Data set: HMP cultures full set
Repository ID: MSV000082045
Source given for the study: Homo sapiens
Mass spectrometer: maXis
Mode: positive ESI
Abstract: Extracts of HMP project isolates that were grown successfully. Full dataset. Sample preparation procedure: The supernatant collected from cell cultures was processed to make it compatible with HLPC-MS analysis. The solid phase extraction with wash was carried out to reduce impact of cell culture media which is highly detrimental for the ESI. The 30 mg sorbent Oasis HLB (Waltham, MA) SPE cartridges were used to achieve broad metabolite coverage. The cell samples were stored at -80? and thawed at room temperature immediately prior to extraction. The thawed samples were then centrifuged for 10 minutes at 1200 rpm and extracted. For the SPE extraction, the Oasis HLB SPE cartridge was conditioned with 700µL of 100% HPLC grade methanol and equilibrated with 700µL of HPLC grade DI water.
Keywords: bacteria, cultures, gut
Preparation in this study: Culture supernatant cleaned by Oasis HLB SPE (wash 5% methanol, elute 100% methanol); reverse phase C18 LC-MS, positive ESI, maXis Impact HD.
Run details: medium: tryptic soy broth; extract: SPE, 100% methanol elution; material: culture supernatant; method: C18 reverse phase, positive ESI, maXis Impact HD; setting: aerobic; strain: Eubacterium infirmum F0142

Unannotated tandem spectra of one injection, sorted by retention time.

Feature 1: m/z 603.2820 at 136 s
98.0471 1
130.0385 5
136.0632 8
137.0670 1
147.0639 13
148.0663 2
169.1216 9
197.1151 9
227.0883 2
233.1150 5
244.1145 62
245.1176 6
261.1076 3
332.1272 3
360.1718 5
361.1772 1
407.1716 12
457.2210 2
504.2169 6
505.2230 1
603.2828 100

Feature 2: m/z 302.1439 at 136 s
84.0322 81
84.0678 7
86.0840 42
101.0606 8
110.0587 13
130.0374 81
136.0627 96
137.0620 8
143.1094 9
147.0639 29
169.1215 23
187.0986 12
197.0719 9
197.1139 100
198.1122 18
203.1187 8
215.1151 22
227.0886 31
233.1142 41
244.1146 70
245.1205 32
261.1065 35

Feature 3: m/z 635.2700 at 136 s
118.0745 11
119.0393 8
136.0631 100
137.0671 7
147.0348 5
181.0840 43
182.0860 4
202.0723 5
209.0775 12
215.1254 85
216.1315 7
258.0620 6
275.0859 7
292.1124 26
293.1147 7
326.1540 18
344.1648 33
345.1683 6
421.1505 83
422.1514 14
618.2520 5
635.2684 34

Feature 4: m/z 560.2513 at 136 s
86.0823 5
140.0547 3
203.0845 13
217.1000 100
218.1030 9
231.0783 26
232.0811 2
314.1836 2
330.1766 8
344.1555 9
560.2520 3

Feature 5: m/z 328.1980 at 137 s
86.0827 5
169.1172 10
185.1481 4
197.1109 15
229.1358 100
230.1388 13
328.1982 21

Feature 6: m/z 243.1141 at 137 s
84.0305 71
86.0823 100
87.0845 4
129.0491 3
130.0349 3
132.0869 92
133.0885 5
141.0491 2
152.0927 2
197.1105 90
198.1140 9
225.1061 7
243.1138 39

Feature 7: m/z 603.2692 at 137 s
86.0825 9
98.0456 4
130.0344 6
136.0605 8
147.0609 15
169.1167 9
183.0975 3
197.1118 8
215.1200 3
217.0999 6
227.0844 4
233.1112 6
243.1146 5
244.1094 64
245.1121 10
261.1018 4
332.1165 3
360.1860 9
407.1601 12
457.2143 6
504.2073 3
603.2696 100

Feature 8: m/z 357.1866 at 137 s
84.0300 43
84.0669 30
86.0823 100
102.0405 25
115.0709 15
129.0872 58
130.0360 20
132.0874 9
148.0436 50
181.1162 9
198.1084 15
210.1420 7
213.1273 7
215.1206 14
226.0995 40
227.1247 10
228.1486 10
243.1160 17
261.1217 8
325.1996 8
339.1757 14
342.2151 8

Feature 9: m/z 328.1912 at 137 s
169.1139 8
197.1066 14
229.1307 100
230.1332 11
328.1908 25

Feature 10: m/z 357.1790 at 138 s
84.0286 57
84.0652 31
86.0808 100
102.0380 16
110.0547 15
115.0698 15
116.0533 14
129.0836 79
130.0327 14
148.0424 52
158.0987 14
201.1032 33
215.1145 11
226.0935 49
227.1221 15
228.1421 11
229.0926 46
243.1087 32
247.0911 12
261.1194 27
339.1696 22
342.2067 11

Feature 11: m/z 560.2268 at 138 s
86.0788 13
102.0359 2
140.0489 5
168.0415 3
185.0655 3
199.0817 2
203.0763 20
217.0907 100
218.0940 8
231.0688 24
232.0727 3
314.1663 2
330.1630 10
344.1422 9
560.2292 5

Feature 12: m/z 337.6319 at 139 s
84.0248 10
101.0514 3
115.0651 5
119.0268 2
130.0258 18
136.0518 15
143.0932 78
144.0966 7
147.0511 23
171.0857 18
227.0705 13
233.0938 21
244.0933 100
245.0961 12
261.0853 13
268.1289 6

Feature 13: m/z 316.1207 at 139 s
84.0242 5
86.0765 7
104.0322 23
112.0646 12
115.0630 5
120.0589 5
140.0560 6
141.0785 6
153.0409 5
183.0963 16
188.0650 18
195.0486 5
200.1204 26
202.0609 7
213.0559 11
227.0803 9
229.1207 39
230.1275 5
255.0711 8
272.0959 100
273.0996 10
292.1206 6

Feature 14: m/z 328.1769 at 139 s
84.0248 3
86.0763 12
98.0395 4
118.0648 5
126.0329 2
129.0788 3
139.0989 2
169.1071 17
170.1082 2
183.0837 3
183.1214 11
195.0829 3
197.0980 18
198.1035 2
211.1119 11
215.1064 87
216.1103 9
229.1212 100
230.1238 13
231.1351 2
328.1772 44

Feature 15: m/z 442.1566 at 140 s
84.0250 76
86.0768 100
87.0368 19
102.0340 58
110.0489 51
116.0484 48
120.0437 34
126.0318 33
129.0790 35
140.0452 26
171.0492 27
181.0326 20
189.0573 19
195.0822 18
199.0410 29
199.0765 22
203.0722 71
217.0505 66
227.0690 20
245.0413 46
324.1118 43
327.1185 50

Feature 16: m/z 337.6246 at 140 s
84.0234 8
130.0235 15
136.0485 14
143.0903 72
144.0940 6
147.0482 27
171.0812 16
172.0869 3
227.0656 11
233.0882 21
244.0883 100
245.0912 13
261.0803 15
262.0818 2
268.1209 4

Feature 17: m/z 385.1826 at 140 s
86.0751 9
127.0607 17
155.0523 15
169.1028 4
171.0820 3
215.1020 100
216.1053 9
268.1209 5
272.1157 34
273.1188 3
339.1845 3
385.1830 11

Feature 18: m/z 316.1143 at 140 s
84.0220 10
84.0605 12
86.0768 12
102.0307 13
104.0303 20
112.0632 18
120.0563 16
129.0777 14
130.0266 14
141.0730 11
183.0896 20
188.0596 18
195.0432 6
200.1165 30
213.0503 15
227.0739 10
229.1151 35
230.1178 6
240.0934 7
272.0907 100
273.0926 14
298.0994 6

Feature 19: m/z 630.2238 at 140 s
84.0590 4
120.0555 6
129.0759 17
130.0242 8
147.0486 19
173.0981 4
215.1013 5
217.0831 5
227.0698 5
240.0927 7
244.0883 61
245.0909 6
329.1297 5
369.1326 5
385.1834 6
387.1405 4
391.1358 9
411.1954 4
529.2135 6
627.2713 12
628.2698 5
630.2225 100

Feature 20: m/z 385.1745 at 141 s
86.0730 5
127.0580 9
155.0492 10
169.0992 3
171.0781 3
215.0977 100
216.1003 10
268.1152 5
272.1097 40
273.1127 5
339.1767 4
385.1743 14

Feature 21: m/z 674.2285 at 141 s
130.0202 4
136.0466 8
143.0880 5
147.0448 20
148.0497 2
171.0789 3
227.0589 7
233.0839 15
234.0846 2
244.0831 100
245.0850 10
261.0750 6
268.1149 5
332.0844 9
407.1182 3
431.1476 5
504.1533 73
505.1569 18
506.1613 3
672.2458 2
674.2280 18

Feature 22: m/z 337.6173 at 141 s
84.0203 10
84.0569 9
86.0716 8
102.0300 3
110.0450 5
119.0213 3
130.0217 17
136.0461 9
143.0873 76
144.0886 7
147.0445 19
171.0780 15
227.0603 14
233.0848 22
234.0927 4
244.0836 100
245.0867 11
246.0895 5
261.0719 15
268.1182 5
269.1143 3
330.1216 3

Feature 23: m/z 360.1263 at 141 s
84.0221 2
86.0732 5
102.0319 3
110.0461 2
116.0437 31
120.0531 31
121.0577 3
126.0259 3
158.0847 8
201.0846 3
217.0911 100
218.0948 12
243.0885 4
245.0825 72
246.0872 7
247.0626 11
248.0714 3
263.0888 31
264.0879 4
360.1259 23

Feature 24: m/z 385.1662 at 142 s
86.0711 5
127.0550 9
155.0455 9
169.0945 3
171.0741 2
215.0929 100
216.0951 9
268.1097 5
272.1039 34
273.1076 4
339.1696 3
385.1664 13

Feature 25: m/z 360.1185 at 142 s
84.0190 3
86.0709 6
104.0260 2
116.0414 49
117.0434 2
120.0509 33
121.0527 3
128.0755 4
167.0464 7
181.0573 2
217.0860 100
218.0892 11
229.1061 13
230.0996 2
245.0765 66
246.0774 5
247.0569 7
263.0843 29
264.0848 8
360.1194 24

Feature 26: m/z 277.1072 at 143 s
84.0170 50
84.0547 8
86.0692 87
87.0736 5
98.0315 9
101.0400 8
102.0247 6
115.0555 8
129.0683 8
130.0156 58
147.0377 17
169.0923 23
183.1052 28
190.0909 12
194.0755 5
197.0836 12
198.0842 5
211.0946 100
212.0963 12
227.0478 30
244.0732 45
245.0759 13

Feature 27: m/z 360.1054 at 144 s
86.0671 3
104.0203 20
116.0357 6
120.0455 5
181.0499 3
201.0528 11
217.0777 15
229.0432 13
229.0958 100
230.0989 12
245.0662 11
263.0718 4
360.1054 35

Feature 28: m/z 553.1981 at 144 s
84.0158 2
86.0667 6
101.0396 2
120.0448 9
130.0128 7
136.0373 9
147.0359 16
169.0888 3
183.1002 13
211.0901 13
227.0455 4
244.0670 100
245.0509 50
246.0542 5
283.0741 5
310.1380 6
311.0582 3
343.1120 7
407.1649 2
440.1440 4
553.1971 91

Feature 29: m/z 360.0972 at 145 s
86.0652 4
104.0179 16
116.0334 8
120.0420 6
132.0623 2
173.0596 3
181.0454 3
200.0818 5
201.0494 12
217.0724 20
218.0763 3
229.0355 10
229.0906 100
230.0947 11
245.0609 13
263.0683 5
360.0975 36

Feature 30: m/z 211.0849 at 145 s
83.0240 1
86.0653 16
87.0702 1
98.0270 1
114.0509 1
115.0588 2
137.0273 1
138.0890 2
154.0257 4
155.0275 1
155.1107 1
164.0695 1
168.1058 1
172.0676 2
183.0951 4
194.0600 3
211.0848 100

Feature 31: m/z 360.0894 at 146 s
86.0643 28
104.0157 20
116.0308 17
120.0389 17
132.0545 3
141.0556 3
181.0364 3
200.0820 5
201.0465 7
212.0291 2
213.0570 4
217.0679 53
218.0688 5
228.0658 3
229.0336 12
229.0869 100
230.0902 12
245.0558 36
246.0604 6
247.0525 4
263.0619 13
360.0905 30

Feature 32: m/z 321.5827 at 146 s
84.0116 30
85.0145 5
86.0638 82
87.0681 9
101.0328 10
102.0166 15
115.0457 25
116.0234 6
118.0464 23
120.0420 5
129.0225 11
143.0712 100
144.0625 9
167.0260 7
171.0617 19
183.0485 5
198.0638 21
213.0250 8
226.0519 41
229.0486 12
247.0586 8
258.0294 10

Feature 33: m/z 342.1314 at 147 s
86.0620 11
183.0888 8
211.0755 10
229.0812 100
230.0840 11
342.1311 23

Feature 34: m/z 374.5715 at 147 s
84.0104 18
84.0476 14
86.0621 17
102.0160 17
104.0139 10
120.0353 10
129.0563 9
130.0391 14
140.0232 10
147.0611 13
167.0254 80
168.0282 6
185.0307 34
215.0158 13
217.0632 17
226.0819 15
233.0213 41
242.0697 8
244.0874 100
245.0500 11
245.0783 12
340.0273 9

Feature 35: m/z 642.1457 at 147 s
84.0113 5
86.0613 9
115.0453 14
118.0427 7
143.0678 5
198.0578 16
199.0439 5
212.0360 6
226.0462 27
227.0313 6
229.0445 6
240.0235 5
241.0056 5
355.0528 11
357.0600 5
413.1100 7
472.0931 100
473.0912 27
474.0916 6
525.1049 7
640.1619 6
642.1465 15

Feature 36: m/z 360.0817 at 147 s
86.0616 100
104.0146 19
116.0283 34
120.0376 27
132.0533 16
141.0558 8
183.0535 9
200.0734 6
201.0560 44
213.0531 7
217.0642 68
218.0670 15
228.0594 9
229.0457 36
229.0808 76
230.0866 11
245.0506 60
246.0531 12
247.0509 28
248.0487 7
263.0557 27
360.0830 43

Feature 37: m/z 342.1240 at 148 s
86.0601 14
183.0842 9
211.0709 13
229.0764 100
230.0775 9
342.1234 23

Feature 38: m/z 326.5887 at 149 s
84.0063 8
86.0581 39
87.0610 2
101.0284 3
115.0400 3
129.9987 17
147.0200 24
169.0698 26
170.0722 3
183.0822 2
185.0957 41
186.0994 5
191.0752 5
197.0551 16
198.0553 2
211.0653 4
213.0813 18
227.0204 18
244.0405 100
245.0434 11
310.1010 15
311.1046 3

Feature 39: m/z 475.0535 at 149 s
171.0122 8
218.9997 13
229.0710 100
230.0737 11
246.9845 4

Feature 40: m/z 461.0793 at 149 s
86.0577 2
101.0273 3
104.0091 3
110.0254 3
157.0370 13
205.0250 14
229.0713 100
230.0731 11
233.0110 5
251.0590 4

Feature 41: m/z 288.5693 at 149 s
83.0207 3
86.0566 27
95.0180 2
110.0234 100
111.0257 5
116.0209 88
117.0239 5
138.0092 4
161.0441 6
178.0635 21
183.0770 3
206.0472 3
211.0638 3
223.0691 43
224.0726 6
251.0539 56
252.0557 9

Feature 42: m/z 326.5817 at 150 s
84.0050 10
86.0560 38
87.0593 4
116.0202 3
128.0536 7
129.9946 22
147.0163 24
169.0661 25
185.0542 3
185.0920 43
186.0917 5
191.0724 4
197.0505 14
211.0605 4
213.0415 3
213.0770 17
214.0803 4
227.0154 19
244.0355 100
245.0388 13
246.0441 3
310.0958 14

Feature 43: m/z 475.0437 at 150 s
86.0566 2
158.9949 2
171.0087 8
218.9956 11
229.0667 100
230.0686 11
246.9786 3

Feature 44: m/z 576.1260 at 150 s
86.0549 6
110.0221 51
116.0196 13
138.0078 5
178.0611 45
179.0633 4
183.0746 33
184.0791 3
206.0458 5
211.0597 31
212.0625 4
223.0663 50
224.0688 6
229.0631 9
251.0505 61
252.0536 7
326.0790 61
327.0823 8
439.1206 5
461.1071 22
462.1107 6
576.1260 100

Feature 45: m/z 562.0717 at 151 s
104.0056 10
130.0303 9
141.0059 3
157.0314 2
175.0371 6
185.0168 9
203.0212 7
229.0633 100
230.0655 12
316.0078 9
360.0543 15
361.0576 2
562.0717 4

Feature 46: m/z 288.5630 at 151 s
83.0201 3
86.0545 21
87.0591 2
95.0148 3
110.0213 100
111.0236 8
116.0182 68
117.0207 4
120.0273 2
138.0045 4
161.0411 5
178.0600 27
181.0342 2
183.0735 2
206.0444 4
211.0551 2
223.0644 37
224.0659 4
251.0484 40
252.0528 7

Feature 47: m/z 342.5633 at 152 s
84.0040 8
86.0545 100
87.0126 5
87.0559 7
102.0072 9
118.0332 16
133.0025 18
183.0716 7
185.0872 23
197.0470 21
211.0569 6
212.9999 49
213.0716 9
214.0622 8
215.0505 42
229.0606 13
230.0195 42
231.0215 7
231.0780 8
243.0349 87
244.0392 9
340.0484 8

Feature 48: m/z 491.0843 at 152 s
120.0263 2
136.0148 12
229.0586 100
230.0612 11
235.0453 10
245.0258 2
263.0291 5
344.0395 5

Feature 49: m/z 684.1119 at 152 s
86.0535 20
102.0058 2
183.0699 2
185.0855 3
197.0465 3
212.9962 8
215.0483 37
216.0476 4
229.0592 3
230.0167 100
231.0195 10
243.0320 54
244.0347 7
329.0446 8
342.0641 3
356.0710 31
357.0733 7
427.1154 9
442.0813 2
455.0987 36
456.1041 10
684.1130 17

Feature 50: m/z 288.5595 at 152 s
86.0532 28
95.0134 5
96.0345 3
110.0195 88
111.0247 5
116.0168 100
117.0205 7
120.0244 16
121.0258 3
129.9945 3
137.9995 5
155.0263 4
161.0402 7
178.0562 31
183.0734 5
206.0457 4
219.0185 9
223.0626 37
224.0651 10
237.0391 4
251.0452 54
252.0470 4

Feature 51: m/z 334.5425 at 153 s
86.0522 32
87.9949 4
125.0131 7
132.0413 3
139.0236 3
141.0380 9
156.0323 13
167.0075 14
183.0693 4
184.0262 15
194.9925 7
201.0353 100
202.0391 9
212.0105 50
213.0144 5
229.0204 8
229.0559 45
230.0587 7
239.0371 5
264.0208 3
309.0177 8
326.0327 7

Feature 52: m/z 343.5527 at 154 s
86.0511 9
112.0313 11
120.0222 9
127.0263 8
132.0394 13
142.0311 33
155.0098 5
156.0220 20
157.0345 4
169.0310 14
183.0296 9
183.0660 7
186.0503 11
197.0142 9
214.0341 32
215.0342 3
216.0375 4
217.0382 5
229.0531 100
230.0553 12
310.0632 4
311.0470 9

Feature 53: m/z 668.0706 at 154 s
86.0509 3
125.0111 5
167.0041 12
184.0245 10
194.9896 6
201.0326 12
212.0083 44
213.0092 4
229.0526 60
230.0565 6
239.0327 4
264.0176 3
267.0163 3
309.0102 10
326.0285 6
343.0472 3
423.0400 4
440.0585 100
441.0608 25
442.0638 3
651.0486 6
668.0703 12

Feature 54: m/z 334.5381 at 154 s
86.0515 34
87.9937 4
115.0284 3
125.0115 6
132.0383 3
141.0337 5
156.0303 12
167.0061 9
183.0668 4
184.0240 12
194.9865 6
201.0336 100
202.0361 12
212.0089 61
212.9983 4
229.0152 10
229.0526 53
230.0556 4
239.0335 5
264.0164 3
309.0096 6
326.0284 5

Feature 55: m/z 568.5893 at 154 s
84.0354 6
86.0504 17
102.0013 4
115.0287 6
127.0252 4
129.0404 10
132.9978 5
155.0097 5
183.0653 4
186.0400 7
198.0341 8
200.0500 4
212.9913 9
214.0629 3
215.0424 6
226.0183 17
229.0510 5
230.0116 100
231.0139 8
283.9974 5
339.0550 5
468.0349 4

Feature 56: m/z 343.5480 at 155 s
83.9997 7
86.0501 27
112.0298 22
116.0133 15
120.0207 19
127.0249 15
132.0374 15
142.0286 35
155.0075 11
156.0225 18
157.0355 7
164.0045 6
169.0279 19
183.0287 12
183.0610 6
186.0482 12
197.0136 9
214.0311 55
217.0340 8
229.0492 100
230.0524 11
311.0406 10

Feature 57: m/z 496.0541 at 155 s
86.0493 9
120.0212 3
143.0487 4
155.0085 3
168.9825 4
182.9906 7
183.0633 23
184.0657 3
211.0455 3
215.0399 19
238.0107 4
265.9928 35
266.9953 7
328.0718 9
329.0743 3
351.0448 100
352.0472 14
379.0273 26
380.0269 3
450.0673 4
478.0494 6
496.0534 4

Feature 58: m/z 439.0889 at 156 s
86.0492 31
98.0081 3
116.0109 16
125.9913 2
183.0614 39
184.0638 4
211.0442 100
212.0470 10
229.0468 28
230.0488 3
296.0961 4
324.0777 61
325.0801 10
326.0565 33
327.0577 5
439.0886 81

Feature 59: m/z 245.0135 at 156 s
86.0490 4
98.0065 11
102.9997 4
120.0194 57
121.0223 3
123.0104 2
125.0072 2
130.0012 2
130.9825 3
137.0043 2
148.0008 3
152.9942 2
153.9977 39
154.9954 2
172.0280 5
190.9274 1
197.9528 1
217.0309 7
218.0343 2
224.9538 1
239.7548 1
245.0137 100

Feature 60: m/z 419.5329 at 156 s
86.0492 7
116.0108 5
120.0187 7
127.0221 9
132.9948 7
155.0043 26
183.0619 12
212.9859 8
217.0301 19
230.0050 100
231.0060 11
245.0156 13
246.0186 2
252.0172 8
283.9991 2
302.0055 2
337.0665 30
338.0718 3
365.0484 31
366.0524 7
399.0176 14
